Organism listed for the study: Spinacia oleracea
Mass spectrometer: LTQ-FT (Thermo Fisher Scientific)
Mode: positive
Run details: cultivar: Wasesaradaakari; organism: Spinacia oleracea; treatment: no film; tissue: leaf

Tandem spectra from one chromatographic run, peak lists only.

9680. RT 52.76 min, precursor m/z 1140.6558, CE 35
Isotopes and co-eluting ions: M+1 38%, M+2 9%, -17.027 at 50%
mz,intensity
1011.6295,5
1054.6278,4
1081.4880,27
1082.4922,100
1121.6743,11
1122.5713,35

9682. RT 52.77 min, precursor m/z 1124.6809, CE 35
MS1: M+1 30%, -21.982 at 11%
mz,intensity
994.5039,7
995.5804,11
1038.6213,7
1065.5493,76
1066.5845,100
1067.6243,6
1105.5173,16
1106.5652,28

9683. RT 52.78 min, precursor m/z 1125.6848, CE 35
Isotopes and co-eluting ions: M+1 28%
mz,intensity
995.6732,8
996.5967,8
1039.5950,7
1065.9592,16
1066.7389,76
1067.5925,100
1068.5637,6
1106.6094,19
1107.5782,29

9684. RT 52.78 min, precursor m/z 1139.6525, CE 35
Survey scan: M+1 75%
mz,intensity
1010.5204,4
1053.5056,5
1081.5303,100
1082.6302,6
1121.4802,39

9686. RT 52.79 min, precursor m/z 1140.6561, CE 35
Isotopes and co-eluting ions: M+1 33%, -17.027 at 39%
mz,intensity
1010.4961,5
1011.4783,4
1054.5121,4
1081.5490,100
1082.4952,99
1121.5629,36
1122.5854,39

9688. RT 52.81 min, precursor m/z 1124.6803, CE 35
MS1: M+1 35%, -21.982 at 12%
mz,intensity
864.5659,4
995.5118,8
1038.7153,4
1065.7164,25
1066.5758,100
1067.6428,8
1106.4631,34

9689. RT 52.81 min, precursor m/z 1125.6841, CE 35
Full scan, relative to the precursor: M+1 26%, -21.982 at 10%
mz,intensity
995.5535,8
996.5668,8
1038.6674,5
1039.6140,5
1066.5120,100
1067.5713,90
1106.5293,24
1107.5566,24

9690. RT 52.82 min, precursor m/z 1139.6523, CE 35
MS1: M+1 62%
mz,intensity
1010.4847,5
1053.4429,5
1081.4930,100
1082.4823,7
1121.5294,35

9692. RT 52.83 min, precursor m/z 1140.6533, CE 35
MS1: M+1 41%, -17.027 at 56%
mz,intensity
1011.4663,5
1081.6851,42
1082.5328,100
1083.5149,5
1121.6403,11
1122.5330,41

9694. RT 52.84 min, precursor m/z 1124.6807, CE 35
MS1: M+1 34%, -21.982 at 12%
mz,intensity
864.4244,4
995.5439,9
1038.7312,5
1065.7400,27
1066.5748,100
1067.4939,8
1096.5858,4
1106.0342,9
1106.6355,24

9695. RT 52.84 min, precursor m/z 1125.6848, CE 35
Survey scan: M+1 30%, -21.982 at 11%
mz,intensity
996.4928,8
1039.5626,5
1066.4976,22
1067.5543,100
1068.6687,6
1106.7302,4
1107.6067,25

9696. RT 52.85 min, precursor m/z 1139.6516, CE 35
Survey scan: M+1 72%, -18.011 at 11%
mz,intensity
1010.4946,5
1053.5486,5
1081.5052,100
1082.6178,6
1121.5386,39

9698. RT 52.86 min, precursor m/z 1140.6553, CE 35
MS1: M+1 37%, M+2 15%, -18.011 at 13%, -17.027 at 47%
mz,intensity
1010.4076,4
1011.4795,5
1054.5564,5
1081.5215,77
1082.5046,100
1083.6252,5
1121.5343,26
1122.5283,41

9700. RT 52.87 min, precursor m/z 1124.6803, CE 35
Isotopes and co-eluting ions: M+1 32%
mz,intensity
994.6309,4
995.5669,9
1038.5320,7
1065.7322,57
1066.6162,100
1067.5374,6
1105.7307,12
1106.6440,26

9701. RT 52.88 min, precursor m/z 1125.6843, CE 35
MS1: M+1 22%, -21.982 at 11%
mz,intensity
865.4592,5
995.5789,6
996.5117,8
1038.7336,5
1039.6411,6
1065.9816,15
1066.7236,87
1067.5997,100
1068.6111,6
1106.5640,17
1107.5604,30

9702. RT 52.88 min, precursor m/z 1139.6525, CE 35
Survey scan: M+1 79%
mz,intensity
1010.4396,5
1053.5165,5
1080.8884,9
1081.5183,100
1082.5597,10
1121.5203,40

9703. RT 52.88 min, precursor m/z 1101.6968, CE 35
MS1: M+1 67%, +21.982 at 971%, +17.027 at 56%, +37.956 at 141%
mz,intensity
339.2560,5
391.1981,5
485.2720,25
486.1887,6
514.3654,5
607.2316,6
647.2211,24
665.2745,100
892.3646,6
988.3502,5
1043.5369,9
1083.5193,32

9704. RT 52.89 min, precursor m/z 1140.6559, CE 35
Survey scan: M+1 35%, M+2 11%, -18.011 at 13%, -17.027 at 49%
mz,intensity
1010.5032,6
1011.5061,5
1053.5472,4
1054.5419,5
1081.5659,100
1082.5032,96
1083.4583,5
1121.5811,38
1122.5620,42

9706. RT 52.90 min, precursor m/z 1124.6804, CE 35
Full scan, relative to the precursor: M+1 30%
mz,intensity
994.5869,4
995.5417,9
1038.6179,5
1065.5706,37
1066.5483,100
1067.5630,6
1105.5809,9
1106.6011,26

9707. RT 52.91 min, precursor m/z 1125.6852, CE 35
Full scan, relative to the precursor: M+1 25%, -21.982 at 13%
mz,intensity
995.6023,8
996.5706,7
1038.7488,4
1039.6855,5
1065.9330,13
1066.6689,72
1067.5715,100
1106.5474,17
1107.6307,29

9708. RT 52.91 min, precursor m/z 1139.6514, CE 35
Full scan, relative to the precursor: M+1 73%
mz,intensity
1010.5352,5
1053.4606,5
1081.5282,100
1082.5216,9
1121.5276,39
1122.5559,4

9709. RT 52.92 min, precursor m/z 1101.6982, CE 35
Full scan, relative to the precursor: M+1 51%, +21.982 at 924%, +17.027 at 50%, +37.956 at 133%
mz,intensity
485.2815,19
486.2689,13
504.2892,7
598.3896,5
607.3944,7
647.3262,35
665.2413,100
745.2376,5
891.4462,8
892.4216,5
1043.3691,14
1083.4183,27

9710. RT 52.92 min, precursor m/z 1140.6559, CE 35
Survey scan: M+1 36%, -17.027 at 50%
mz,intensity
1011.4395,5
1081.5385,68
1082.5193,100
1083.6591,4
1121.5326,22
1122.5222,42

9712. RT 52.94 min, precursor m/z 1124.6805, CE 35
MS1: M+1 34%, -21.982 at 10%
mz,intensity
864.4664,4
995.5229,7
1038.5925,5
1065.6685,39
1066.5674,100
1067.5450,8
1105.7235,7
1106.5795,27

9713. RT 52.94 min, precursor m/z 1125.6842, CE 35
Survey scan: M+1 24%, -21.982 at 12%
mz,intensity
865.4387,4
995.5632,5
996.5204,11
1039.6047,8
1065.6433,4
1066.7611,58
1067.5933,100
1068.5665,4
1097.6068,5
1106.5944,9
1107.5665,33

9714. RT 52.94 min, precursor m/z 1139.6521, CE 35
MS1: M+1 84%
mz,intensity
1010.4807,6
1053.4272,4
1081.4817,100
1082.4446,9
1121.5249,38

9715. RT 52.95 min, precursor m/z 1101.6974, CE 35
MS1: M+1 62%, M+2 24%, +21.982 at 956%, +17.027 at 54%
mz,intensity
339.2198,6
485.2912,23
486.3075,11
504.3687,8
598.3584,5
607.2209,8
647.3256,37
665.2142,100
891.4026,8
988.4819,5
1043.3181,11
1083.6348,30

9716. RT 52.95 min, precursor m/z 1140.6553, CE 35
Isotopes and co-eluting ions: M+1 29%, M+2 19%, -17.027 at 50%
mz,intensity
1011.5063,5
1054.5222,4
1081.5530,56
1082.5217,100
1083.6597,6
1121.4918,17
1122.5261,40

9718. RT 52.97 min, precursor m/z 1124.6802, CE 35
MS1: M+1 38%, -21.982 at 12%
mz,intensity
994.4631,6
995.4707,9
1038.6179,5
1065.5492,64
1066.5430,100
1067.5203,5
1105.5889,13
1106.5723,26

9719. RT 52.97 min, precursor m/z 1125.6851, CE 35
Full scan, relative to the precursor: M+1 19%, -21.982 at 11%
mz,intensity
995.6783,4
996.5719,7
1039.5411,6
1066.5421,48
1067.5841,100
1068.5801,4
1106.8568,12
1107.6877,24

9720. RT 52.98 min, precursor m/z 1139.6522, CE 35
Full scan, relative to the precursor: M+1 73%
mz,intensity
1010.5276,4
1053.5837,6
1081.5060,100
1082.6061,9
1121.5201,39

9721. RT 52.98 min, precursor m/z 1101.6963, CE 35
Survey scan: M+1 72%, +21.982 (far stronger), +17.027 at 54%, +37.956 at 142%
mz,intensity
339.2255,10
485.3367,30
486.3510,5
504.3413,5
607.3428,15
647.2872,29
665.2397,100
891.3951,9
970.4594,5
1043.4598,13
1083.4935,35

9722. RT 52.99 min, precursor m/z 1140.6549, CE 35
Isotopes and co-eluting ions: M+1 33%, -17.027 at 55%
mz,intensity
1010.4830,4
1011.5000,4
1053.5664,4
1054.4895,5
1081.5499,89
1082.5081,100
1083.5608,5
1121.5438,31
1122.5548,39

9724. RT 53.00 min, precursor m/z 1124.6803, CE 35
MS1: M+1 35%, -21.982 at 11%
mz,intensity
863.4280,4
994.5393,9
995.5155,8
1037.5630,5
1038.5459,7
1065.5511,88
1066.5333,100
1067.6427,4
1105.5886,21
1106.5875,26

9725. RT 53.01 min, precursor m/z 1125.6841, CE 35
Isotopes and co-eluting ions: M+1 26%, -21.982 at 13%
mz,intensity
995.5923,8
996.5559,7
1038.6375,4
1039.5925,6
1066.5566,100
1067.5646,100
1106.6560,21
1107.5613,27

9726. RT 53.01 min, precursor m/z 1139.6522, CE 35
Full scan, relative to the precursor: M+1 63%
mz,intensity
1010.4441,4
1081.5088,100
1082.5067,11
1121.5386,42
1122.6361,5

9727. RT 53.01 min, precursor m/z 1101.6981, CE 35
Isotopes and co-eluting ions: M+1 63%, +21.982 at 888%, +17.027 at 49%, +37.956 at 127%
mz,intensity
485.2792,25
486.2868,11
504.2801,7
598.4189,4
607.3398,14
632.3317,4
647.2238,34
665.2256,100
891.3673,10
988.1462,6
1043.5305,9
1073.4851,4
1083.6248,29

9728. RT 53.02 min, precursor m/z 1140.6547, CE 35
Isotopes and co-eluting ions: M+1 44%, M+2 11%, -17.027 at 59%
mz,intensity
1054.4263,4
1081.4736,61
1082.4717,100
1083.6538,5
1121.4983,18
1122.5325,43

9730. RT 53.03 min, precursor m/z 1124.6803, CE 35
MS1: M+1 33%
mz,intensity
864.4811,4
994.5520,6
995.6064,9
1037.5837,5
1038.5183,6
1065.5586,68
1066.5563,100
1067.5874,6
1105.6119,17
1106.6272,26

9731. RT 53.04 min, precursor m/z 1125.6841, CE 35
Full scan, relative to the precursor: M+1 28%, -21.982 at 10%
mz,intensity
995.5599,4
996.5551,8
1039.5709,5
1066.5902,37
1067.5496,100
1106.7772,9
1107.6350,24
